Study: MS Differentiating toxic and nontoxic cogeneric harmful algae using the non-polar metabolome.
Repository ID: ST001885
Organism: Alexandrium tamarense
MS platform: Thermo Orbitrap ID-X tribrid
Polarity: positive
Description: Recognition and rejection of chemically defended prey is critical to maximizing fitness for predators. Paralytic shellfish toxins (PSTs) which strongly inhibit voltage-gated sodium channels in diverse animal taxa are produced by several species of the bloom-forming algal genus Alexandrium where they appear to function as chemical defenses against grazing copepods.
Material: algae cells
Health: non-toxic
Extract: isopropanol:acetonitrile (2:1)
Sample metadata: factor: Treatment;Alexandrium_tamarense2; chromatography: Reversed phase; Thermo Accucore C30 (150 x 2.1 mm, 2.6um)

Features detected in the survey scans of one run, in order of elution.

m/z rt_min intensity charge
530.803 2.17 1.3e6 2
411.347 2.17 1.3e6 1
353.305 2.17 1.3e6 1
535.321 2.17 1.2e6 1
630.379 2.17 1.2e6 1
590.351 2.17 9.1e5 -
847.588 2.17 7.0e5 -
570.458 2.17 6.8e5 -
829.578 2.17 6.8e5 -
859.449 2.17 6.3e5 -
598.453 2.18 5.1e6 1
682.363 2.18 4.1e6 1
738.426 2.18 4.0e6 1
637.306 2.18 2.8e6 1
487.795 2.18 2.4e6 2
538.810 2.18 1.8e6 2
504.390 2.18 1.4e6 -
409.379 2.18 9.4e5 -
409.331 2.18 8.0e5 1
405.298 2.18 7.4e5 -
880.509 2.18 6.1e5 -
980.558 2.19 2.2e6 1
1011.476 2.19 1.6e6 1
642.458 2.19 1.2e6 1
559.382 2.19 9.8e5 -
603.408 2.19 9.4e5 -
428.373 2.19 8.0e5 -
173.448 2.19 7.0e5 -
1217.389 2.20 4.5e6 1
554.426 2.20 3.0e6 1
435.395 2.20 1.7e6 1
656.452 2.20 1.5e6 1
650.225 2.20 1.3e6 1
962.547 2.20 1.2e6 1
353.389 2.20 8.2e5 -
546.400 2.20 6.6e5 -
910.604 2.20 6.5e5 1
542.442 2.20 6.3e5 1
526.431 2.20 6.2e5 -
510.400 2.21 1.9e6 1
844.557 2.21 1.6e6 1
279.232 2.21 1.3e6 1
758.472 2.21 1.3e6 -
640.204 2.21 8.9e5 1
515.356 2.21 7.8e5 -
928.563 2.21 7.4e5 -
627.209 2.21 7.3e5 -
631.180 2.21 6.8e5 -
623.178 2.21 6.6e5 -
868.509 2.22 2.2e6 1
466.374 2.22 1.8e6 -
356.316 2.22 1.7e6 1
964.563 2.22 1.5e6 1
516.390 2.22 1.5e6 1
615.404 2.22 1.4e6 1
523.374 2.22 1.0e6 1
333.240 2.22 8.3e5 -
433.274 2.22 8.3e5 -
339.289 2.22 7.9e5 -
592.388 2.22 7.2e5 -
351.253 2.22 3.8e6 1
471.329 2.22 9.8e5 -
389.269 2.22 8.0e5 -
412.379 2.22 7.9e5 -
383.316 2.22 7.9e5 -
540.462 2.22 7.4e5 -
454.425 2.22 7.1e5 -
422.348 2.22 6.5e5 -
484.436 2.23 1.6e6 1
367.321 2.23 1.2e6 -
430.389 2.23 9.5e5 -
470.420 2.23 9.4e5 1
425.363 2.23 8.8e5 1
1451.851 2.23 6.8e5 1
822.467 2.23 6.4e5 -
772.521 2.24 3.2e6 1
439.378 2.24 1.9e6 1
666.458 2.24 1.9e6 1
456.405 2.24 1.7e6 1
442.389 2.24 1.5e6 1
526.483 2.24 1.0e6 1
400.379 2.24 7.8e5 -
512.467 2.24 6.7e5 -
570.473 2.24 6.2e5 -
878.578 2.24 6.1e5 1
868.557 2.25 4.3e6 1
774.552 2.25 3.6e6 1
680.473 2.25 2.7e6 1
882.609 2.25 2.1e6 1
756.456 2.25 1.2e6 1
816.490 2.25 1.2e6 1
770.542 2.25 1.1e6 1
461.360 2.25 9.4e5 -
491.371 2.25 8.2e5 -
882.573 2.25 7.5e5 1
1729.149 2.25 6.8e5 1
556.363 2.25 6.8e5 -
900.583 2.25 6.4e5 -
554.176 2.26 1.8e6 1
736.479 2.26 9.3e5 1
512.431 2.26 8.9e5 -
798.480 2.26 8.4e5 1
803.434 2.26 8.1e5 1
520.363 2.26 7.3e5 -
371.101 2.26 6.2e5 -
892.555 2.27 3.0e6 1
676.500 2.27 1.3e6 1
390.337 2.27 1.2e6 1
472.400 2.27 7.0e5 -
802.547 2.27 6.9e5 -
388.394 2.28 5.1e6 1
381.420 2.28 1.9e6 1
570.379 2.28 1.1e6 1
636.447 2.28 7.9e5 -
682.489 2.28 6.1e5 1
532.421 2.29 3.8e6 1
786.537 2.29 1.3e6 1
526.447 2.29 8.4e5 1
646.431 2.29 6.8e5 -
289.216 2.30 2.2e6 -
818.505 2.30 1.9e6 1
488.794 2.30 1.4e6 2
487.795 2.30 1.3e6 2
554.478 2.30 6.6e5 -
625.428 2.30 6.1e5 -
494.803 2.31 2.8e6 2
1008.589 2.31 2.3e6 1
992.594 2.31 1.6e6 1
800.495 2.31 1.4e6 1
685.500 2.31 6.8e5 -
581.401 2.31 6.1e5 -
501.811 2.32 3.6e6 2
353.341 2.32 3.2e6 1
540.387 2.32 2.9e6 1
495.802 2.32 2.8e6 2
790.547 2.32 2.6e6 1
772.536 2.32 2.4e6 1
805.450 2.32 1.9e6 1
990.579 2.32 1.3e6 1
852.562 2.32 7.8e5 1
603.415 2.32 7.7e5 2
784.557 2.32 7.2e5 1
784.468 2.32 7.0e5 -
714.390 2.32 6.7e5 -
997.550 2.32 6.1e5 -
672.526 2.32 6.1e5 -
502.810 2.33 3.2e6 2
427.303 2.33 2.6e6 1
620.393 2.33 1.9e6 1
662.463 2.33 1.4e6 1
667.418 2.33 1.4e6 1
802.510 2.33 1.2e6 1
873.592 2.33 1.0e6 -
916.570 2.33 8.4e5 1
880.509 2.33 7.2e5 1
602.426 2.33 6.2e5 -
846.573 2.33 1.9e6 1
807.466 2.33 9.9e5 1
397.331 2.33 9.4e5 -
629.347 2.33 8.8e5 1
890.599 2.33 7.8e5 1
628.500 2.33 7.8e5 -
537.375 2.33 6.8e5 -
584.395 2.33 6.4e5 1
648.447 2.34 1.5e6 1
887.480 2.34 1.2e6 1
908.540 2.34 8.1e5 1
584.489 2.34 7.0e5 -
584.473 2.34 6.4e5 -
728.510 2.35 3.2e6 1
706.489 2.35 1.6e6 1
802.589 2.35 6.6e5 -
910.640 2.36 1.4e6 1
540.447 2.36 8.7e5 -
966.703 2.37 1.9e6 1
899.634 2.37 1.0e6 1
510.488 2.37 1.0e6 1
524.504 2.37 1.0e6 -
758.563 2.37 9.6e5 -
468.441 2.37 9.4e5 -
836.586 2.37 8.4e5 1
872.631 2.37 6.9e5 -
431.384 2.37 6.6e5 -
538.483 2.37 6.2e5 -
714.536 2.38 1.8e6 -
423.383 2.38 1.7e6 1
720.505 2.38 1.1e6 1
381.336 2.38 1.1e6 -
828.605 2.38 1.0e6 1
440.410 2.38 9.8e5 1
496.421 2.38 8.7e5 1
825.567 2.38 8.3e5 -
776.510 2.38 7.8e5 1
861.588 2.38 7.6e5 -
792.561 2.38 7.4e5 1
980.718 2.38 7.2e5 1
598.410 2.38 6.8e5 -
843.577 2.38 6.5e5 1
807.556 2.38 6.4e5 -
748.407 2.39 2.0e6 1
